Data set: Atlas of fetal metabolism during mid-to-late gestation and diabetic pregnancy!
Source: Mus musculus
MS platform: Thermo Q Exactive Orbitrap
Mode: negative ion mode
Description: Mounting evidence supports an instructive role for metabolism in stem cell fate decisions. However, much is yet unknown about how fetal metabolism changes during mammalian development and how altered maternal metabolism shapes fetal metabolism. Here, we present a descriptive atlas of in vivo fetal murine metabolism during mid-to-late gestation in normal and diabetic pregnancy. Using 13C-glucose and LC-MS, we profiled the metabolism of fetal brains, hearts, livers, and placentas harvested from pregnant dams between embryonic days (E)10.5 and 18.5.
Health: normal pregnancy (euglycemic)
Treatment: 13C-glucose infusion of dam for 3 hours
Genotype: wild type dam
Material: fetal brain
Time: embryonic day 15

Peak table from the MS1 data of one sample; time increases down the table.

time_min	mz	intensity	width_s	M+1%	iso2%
14.31	183.030	7.3e4	74	-	-
14.31	380.819	1.5e4	36	-	-
14.37	182.988	8.0e4	53	-	-
14.49	206.046	7.4e4	318	-	-
14.49	250.036	6.4e4	314	-	-
14.55	182.935	8.7e4	56	-	-
14.55	94.969	2.2e4	43	-	-
14.67	182.982	2.2e4	46	-	-
14.72	194.939	3.1e4	290	-	-
14.72	198.908	1.5e4	32	-	-
14.79	398.823	7.9e4	25	-	-
14.79	209.892	2.1e4	25	-	-
14.79	313.930	2.0e4	155	-	-
14.79	420.806	1.6e4	21	-	-
15.02	235.953	8.7e4	172	-	-
15.02	268.071	2.0e4	254	-	-
15.14	407.901	3.7e4	217	-	-
15.37	406.901	1.7e5	230	-	-
15.37	183.028	1.1e5	24	-	-
15.37	182.955	8.1e4	131	-	-
15.37	185.027	3.3e4	46	-	-
15.37	408.900	2.1e4	203	-	-
15.43	95.004	2.5e4	32	-	-
15.43	430.872	1.6e4	257	-	-
15.61	141.965	1.6e4	281	-	-
15.67	182.991	8.5e4	88	-	-
15.67	94.989	2.1e4	95	-	-
15.73	182.935	8.6e4	14	-	-
15.79	95.004	2.0e4	24	-	-
15.90	182.937	7.2e4	17	-	-
15.90	392.863	5.0e4	213	24	-
15.90	414.844	4.1e4	220	-	-
15.90	184.989	2.3e4	32	-	-
15.96	75.007	2.5e5	133	-	-
16.02	176.941	3.0e4	301	-	-
16.14	148.961	1.6e4	264	-	-
16.19	184.931	2.6e4	18	-	-
16.19	270.893	1.6e4	174	-	-
16.25	182.935	9.0e4	45	-	-
16.25	372.876	2.3e4	195	-	-
16.25	94.969	2.0e4	45	-	-
16.31	328.924	2.4e5	230	-	-
16.31	332.896	5.4e4	209	-	-
16.31	292.916	1.6e4	150	-	-
16.37	182.956	7.6e4	120	-	-
16.37	132.983	1.5e4	270	-	-
16.43	183.030	8.2e4	24	-	-
16.43	185.028	2.7e4	24	-	-
16.43	184.952	2.3e4	143	-	-
16.43	158.975	2.1e4	295	-	-
16.43	212.950	1.7e4	195	-	-
16.48	118.008	1.6e4	268	-	-
16.48	198.948	1.5e4	241	-	-
16.54	172.969	2.4e5	237	-	-
16.54	140.964	9.7e4	311	-	-
16.54	152.982	1.5e4	153	-	-
16.54	238.890	1.5e4	72	-	-
16.60	94.969	1.9e4	31	-	-
16.60	183.000	1.5e4	35	-	-
16.66	314.885	1.2e5	237	-	-
16.66	182.988	7.1e4	31	-	-
16.66	168.960	2.1e4	195	-	-
16.66	142.962	1.5e4	292	-	-
16.72	182.955	7.2e4	55	-	-
16.72	182.895	3.4e4	14	-	-
16.72	95.004	2.4e4	52	-	-
16.72	232.936	1.6e4	206	-	-
16.72	388.853	1.5e4	189	-	-
16.77	156.942	1.2e5	308	-	-
16.77	330.921	2.2e4	210	-	-
16.77	315.885	2.1e4	227	-	-
16.77	280.904	1.7e4	281	-	-
16.77	276.926	1.5e4	146	-	-
16.83	252.943	2.2e4	209	-	-
16.89	182.996	3.0e4	110	-	-
16.89	251.947	3.0e4	199	-	-
16.89	154.971	2.9e4	174	-	-
16.89	232.949	1.6e4	153	-	-
16.94	154.958	5.9e4	220	-	-
16.94	329.924	3.8e4	220	-	-
16.94	254.931	1.6e4	138	-	-
17.00	182.897	9.5e4	100	-	-
17.05	122.966	2.3e5	266	-	-
17.05	254.919	1.6e5	234	-	-
17.05	156.907	4.7e4	44	-	-
17.05	182.927	1.6e4	65	-	-
17.11	183.028	1.1e5	45	-	-
17.17	354.878	7.9e4	216	-	-
17.17	255.918	2.0e4	202	-	-
17.17	160.909	1.6e4	48	-	-
17.17	158.908	1.5e4	47	-	-
17.23	498.826	1.6e4	234	-	-
17.28	436.826	2.0e4	188	-	-
17.28	234.932	1.6e4	271	-	-
17.34	123.945	5.4e4	24	-	-
17.34	105.934	4.2e4	14	-	-
17.34	336.867	3.8e4	230	-	-
17.34	143.914	1.7e4	34	-	-
17.40	182.930	5.2e4	24	-	-
17.40	276.901	2.5e4	181	-	-
17.40	320.890	1.7e4	68	-	-
17.45	194.951	1.1e5	216	-	-
17.51	224.915	3.9e4	99	-	-
17.51	290.029	3.6e4	291	-	-
17.51	288.886	2.0e4	62	-	-
17.57	222.914	9.8e4	285	-	-
17.57	180.957	8.0e4	295	-	-
17.57	272.018	2.3e4	309	-	-
17.57	520.808	2.3e4	65	-	-
17.57	182.944	1.8e4	48	-	-
17.63	182.988	6.7e4	21	-	-
17.63	184.934	2.4e4	41	-	-
17.68	294.911	4.3e4	131	-	-
17.68	260.923	1.9e4	68	-	-
17.68	300.903	1.6e4	145	-	-
17.74	246.929	8.5e4	113	14	18
17.74	376.860	5.0e4	149	-	-
17.74	234.944	4.1e4	75	-	-
17.74	262.907	3.2e4	68	-	-
17.74	460.842	2.6e4	51	-	-
17.74	306.897	2.6e4	68	-	-
17.74	342.872	2.5e4	48	-	-
17.74	482.824	2.1e4	31	-	-
17.74	182.982	2.0e4	31	-	-
17.74	138.982	1.5e4	215	-	-
17.80	312.011	5.2e4	62	-	-
17.80	323.874	2.7e4	24	-	-
17.80	426.854	2.4e4	37	-	-
17.80	316.892	2.2e4	51	-	-
17.80	343.870	2.0e4	21	-	-
17.80	106.040	2.0e4	21	-	-
17.80	442.831	1.7e4	31	-	-
17.80	382.864	1.6e4	28	-	-
17.80	299.887	1.5e4	31	-	-
17.85	328.878	5.7e4	48	-	-
17.85	312.901	4.5e4	51	-	-
17.85	377.982	3.4e4	44	-	-
17.85	264.908	3.0e4	48	-	-
17.85	288.895	2.3e4	222	-	-
17.85	330.880	2.0e4	38	-	-
17.91	368.867	3.6e4	17	-	-
17.91	300.916	3.5e4	41	-	-
17.91	434.841	3.3e4	24	-	-
17.91	335.882	3.0e4	17	-	-
17.91	388.864	2.9e4	14	-	-
17.91	352.893	2.9e4	48	-	-
17.91	448.836	2.8e4	24	-	-
17.91	418.866	2.7e4	31	-	-
17.91	146.965	2.5e4	44	-	-
17.91	370.872	2.5e4	31	-	-
17.91	429.837	2.4e4	13	-	-
17.91	378.872	1.9e4	27	-	-
17.91	238.912	1.7e4	13	-	-
17.97	266.929	9.2e4	52	-	-
17.97	291.895	6.0e4	21	-	-
17.97	332.900	5.5e4	41	-	-
17.97	303.902	5.2e4	21	-	-
17.97	311.890	4.6e4	21	-	-
17.97	394.849	4.6e4	34	-	-
17.97	250.920	4.0e4	27	-	-
17.97	318.887	3.9e4	14	-	-
17.97	338.884	3.0e4	17	-	-
17.97	421.850	2.6e4	14	-	-
17.97	258.909	2.4e4	14	-	-
17.97	436.843	2.3e4	20	-	-
17.97	441.845	2.2e4	14	-	-
17.97	474.831	2.2e4	14	-	-
17.97	283.906	2.2e4	20	-	-
17.97	239.929	2.2e4	17	-	-
17.97	417.975	1.8e4	31	-	-
17.97	564.790	1.5e4	13	-	-
18.02	372.892	8.0e4	31	-	-
18.02	397.858	5.7e4	24	-	-
18.02	344.876	5.7e4	24	-	-
18.02	356.884	5.2e4	24	-	-
18.02	438.864	4.9e4	34	-	-
18.02	364.872	4.8e4	21	-	-
18.02	450.841	4.8e4	24	-	-
18.02	336.888	4.8e4	21	-	-
18.02	320.902	3.8e4	20	-	-
18.02	389.870	3.7e4	20	-	-
18.02	306.921	3.5e4	38	-	-
18.02	478.856	3.2e4	31	-	-
18.02	406.869	2.5e4	31	-	-
18.02	540.820	2.4e4	13	-	-
18.02	114.950	2.3e4	302	-	-
18.02	363.882	2.1e4	24	-	-
18.02	374.872	1.6e4	13	-	-
18.02	331.893	1.6e4	24	-	-
18.08	182.990	9.1e4	38	-	-
18.08	373.884	5.3e4	27	-	-
18.08	366.884	5.1e4	34	-	-
18.08	333.898	5.0e4	24	-	-
18.08	462.848	4.8e4	31	-	-
18.08	409.866	4.5e4	24	-	-
18.08	384.875	4.4e4	24	-	-
18.08	442.851	4.4e4	20	-	-
18.08	100.972	4.2e4	17	-	-
18.08	495.835	4.0e4	27	-	-
18.08	452.851	3.9e4	24	-	-
18.08	523.818	3.8e4	20	-	-
18.08	470.837	3.7e4	17	-	-
18.08	503.822	3.5e4	24	-	-
18.08	184.987	3.5e4	89	-	-
18.08	515.830	3.5e4	31	-	-
18.08	417.855	3.3e4	34	-	-
18.08	556.804	3.2e4	27	-	-
18.08	182.979	3.0e4	68	-	-
18.08	346.887	2.7e4	24	-	-
18.08	432.857	2.5e4	34	-	-
18.08	313.902	2.4e4	27	-	-
18.08	576.800	2.4e4	24	-	-
18.08	330.896	2.2e4	13	-	-
18.08	555.810	2.2e4	17	-	-
18.08	621.793	1.9e4	14	-	-
18.08	522.826	1.5e4	17	-	-
18.13	348.387	8.0e4	27	69	-
18.13	314.899	7.9e4	27	-	-
18.13	505.833	5.5e4	27	-	-
18.13	419.866	4.2e4	27	-	-
18.13	399.869	4.0e4	27	-	-
18.13	538.819	4.0e4	27	-	-
18.13	644.783	3.9e4	21	-	-
18.13	101.979	3.5e4	55	-	-
18.13	548.815	3.5e4	20	-	-
18.13	591.800	3.2e4	14	-	-
18.13	611.797	2.5e4	17	-	-
18.13	439.862	2.4e4	17	-	-
18.13	568.812	2.3e4	20	-	-
18.13	472.848	2.3e4	24	-	-
18.13	513.820	2.0e4	34	-	-
18.13	379.873	1.9e4	14	-	-
18.20	100.973	1.4e5	24	-	-
18.20	182.898	1.3e5	55	-	-
18.20	182.935	1.1e5	55	-	-
18.20	401.369	9.3e4	24	-	-
18.20	100.997	8.7e4	14	-	-
18.20	453.849	8.3e4	27	-	-
18.20	100.980	7.6e4	14	-	-
18.20	601.803	7.1e4	24	-	-
18.20	760.749	5.9e4	21	-	-
18.20	732.091	5.2e4	17	-	-
18.20	386.880	4.5e4	24	-	-
18.20	485.837	4.1e4	21	-	-
18.20	560.314	3.7e4	24	-	-
18.20	558.815	3.5e4	24	-	-
18.20	188.911	3.2e4	17	-	-
18.20	609.788	3.0e4	31	-	-
18.20	293.919	2.6e4	27	-	-
18.20	184.940	2.3e4	24	-	-
18.20	292.908	2.2e4	52	-	-
18.20	772.243	1.9e4	17	-	-
18.20	633.293	1.7e4	17	-	-
18.25	559.813	2.5e5	24	-	-
18.25	930.688	2.4e5	24	16	-
18.25	579.808	2.2e5	24	13	-
18.25	685.772	1.9e5	21	18	-
18.25	546.823	1.8e5	27	-	-
18.25	654.786	1.5e5	21	-	-
18.25	632.789	1.5e5	21	16	-
18.25	738.755	1.5e5	21	20	-
18.25	484.849	1.4e5	31	-	-
18.25	771.741	1.1e5	21	27	-
18.25	791.737	1.0e5	21	-	-
18.25	122.930	9.3e4	24	-	-
18.25	122.981	9.1e4	21	-	-
18.25	182.955	9.1e4	120	-	-
18.25	908.704	8.5e4	24	-	-
18.25	122.951	7.8e4	24	-	-
18.25	368.383	7.6e4	27	56	-
18.25	696.774	6.9e4	21	-	-
18.25	526.826	6.8e4	24	-	-
18.25	683.437	6.8e4	21	-	-
18.25	897.702	6.6e4	17	-	-
18.25	844.720	6.3e4	17	-	-
18.25	707.767	6.3e4	24	-	-
18.25	802.737	6.2e4	24	-	-
18.25	767.412	6.1e4	17	-	-
18.25	789.401	5.8e4	17	-	-
18.25	877.704	5.4e4	21	40	-
18.25	686.275	5.2e4	17	65	-
18.25	719.262	4.6e4	17	76	-
18.25	188.870	4.2e4	24	-	-
18.25	613.297	4.2e4	17	116	-
18.25	188.966	4.1e4	24	-	-
18.25	590.813	4.1e4	24	-	-
18.25	184.894	4.1e4	76	-	-
18.25	122.970	4.0e4	28	-	-
18.25	866.712	3.9e4	21	-	-
18.25	666.278	3.9e4	21	60	-
18.25	652.788	3.7e4	24	-	-
18.25	983.669	3.7e4	17	-	-
18.25	813.730	3.5e4	14	-	-
18.25	664.779	3.2e4	17	-	-
18.25	855.722	3.2e4	17	-	-
18.25	140.932	3.1e4	24	-	-
18.25	184.993	3.1e4	24	-	-
18.25	860.044	2.9e4	17	-	-
18.25	166.980	2.9e4	14	-	-
18.25	184.900	2.8e4	17	-	-
18.25	140.995	2.7e4	14	-	-
18.25	228.969	2.6e4	24	-	-
18.25	768.734	2.5e4	21	-	-
18.25	91.638	2.4e4	17	-	-
18.25	697.766	2.3e4	17	-	-
18.25	166.934	2.1e4	41	-	-
18.25	158.125	2.0e4	41	-	-
18.25	168.972	1.8e4	17	-	-
18.25	359.891	1.8e4	34	-	-
18.25	782.073	1.7e4	14	-	-
18.25	95.004	1.7e4	89	-	-
18.31	145.982	2.4e5	24	-	-
18.31	96.987	2.3e5	24	-	-
18.31	200.956	1.8e5	52	-	-
18.31	134.984	1.7e5	41	-	-
18.31	101.012	1.5e5	21	-	-
18.31	277.924	1.1e5	34	-	-
18.31	100.981	9.6e4	28	-	-
18.31	378.885	9.1e4	34	-	-
18.31	100.974	8.2e4	10	-	-
18.31	268.924	8.2e4	31	-	-
18.31	160.963	7.9e4	34	-	-
18.31	754.080	6.1e4	17	-	-
18.31	82.973	6.1e4	21	-	-
18.31	237.931	5.9e4	24	-	-
18.31	124.000	5.4e4	31	-	-
18.31	356.903	5.3e4	31	-	-
18.31	246.942	5.1e4	24	-	-
18.31	187.954	5.0e4	24	-	-
18.31	165.972	4.7e4	28	-	-
18.31	838.055	4.6e4	17	-	-
18.31	749.759	4.1e4	17	-	-
18.31	81.990	3.9e4	31	-	-
18.31	100.970	3.9e4	34	-	-
18.31	115.000	3.5e4	65	-	-
18.31	799.725	3.5e4	21	-	-
18.31	343.896	3.3e4	31	-	-
18.31	643.795	3.3e4	27	-	-
18.31	100.978	3.2e4	31	-	-
18.31	253.926	3.1e4	24	-	-
18.31	758.749	3.1e4	24	-	-
18.31	84.989	3.1e4	28	-	-
18.31	295.404	2.7e4	24	-	-
18.31	739.257	2.5e4	14	118	-
18.31	683.771	2.4e4	17	-	-
18.31	250.939	2.1e4	17	-	-
18.31	204.970	2.1e4	17	-	-
18.31	100.991	1.9e4	24	-	-
18.31	821.717	1.9e4	24	-	-
18.37	100.000	1.5e5	31	-	-
18.37	620.781	1.1e5	14	-	-
18.37	183.028	9.2e4	34	-	-
18.37	100.995	8.4e4	28	-	-
18.37	673.764	8.2e4	17	-	-
18.37	567.799	8.0e4	14	-	-
18.37	122.971	7.5e4	24	-	-
18.37	587.795	7.1e4	14	-	-
18.37	726.746	6.7e4	14	-	-
18.37	640.777	6.7e4	14	-	-
18.37	147.961	6.3e4	24	-	-
18.37	693.759	5.9e4	21	47	-
18.37	662.771	5.7e4	28	-	-
18.37	178.974	5.4e4	48	-	-
18.37	779.728	5.4e4	14	-	-
18.37	143.031	5.0e4	31	-	-
18.37	832.710	4.2e4	10	-	-
18.37	189.008	4.2e4	17	-	-
18.37	715.752	3.6e4	24	-	-
18.37	852.712	3.5e4	21	-	-
18.37	188.947	3.5e4	17	-	-
18.37	100.989	3.5e4	24	-	-
18.37	185.028	3.3e4	48	-	-
18.37	167.014	3.0e4	17	-	-
18.37	164.977	2.8e4	21	-	-
18.37	185.033	2.7e4	21	-	-
18.37	757.746	2.6e4	17	-	-
18.37	141.021	2.6e4	21	-	-
18.37	122.960	2.2e4	24	-	-
18.37	874.699	2.2e4	21	-	-
18.37	566.803	2.2e4	31	-	-
18.37	145.021	2.1e4	24	-	-
18.37	164.963	1.9e4	17	-	-
18.43	408.854	2.6e5	17	-	-
18.43	355.872	2.2e5	14	-	-
18.43	375.868	1.8e5	17	-	-
18.43	628.769	1.7e5	14	-	-
18.43	522.805	1.5e5	14	-	-
18.43	840.696	1.2e5	14	-	-
18.43	100.988	1.1e5	21	-	-
18.43	182.987	1.0e5	24	-	-
18.43	101.010	9.4e4	14	-	-
18.43	946.661	7.7e4	14	-	-
18.43	562.797	7.5e4	14	-	-
18.43	123.001	5.1e4	31	-	-
18.43	461.836	3.9e4	21	-	-
18.43	670.757	3.5e4	31	-	-
18.43	100.998	3.2e4	28	-	-
18.43	99.041	3.1e4	35	-	-
18.43	184.953	2.7e4	21	-	-
18.43	302.890	2.4e4	14	-	-
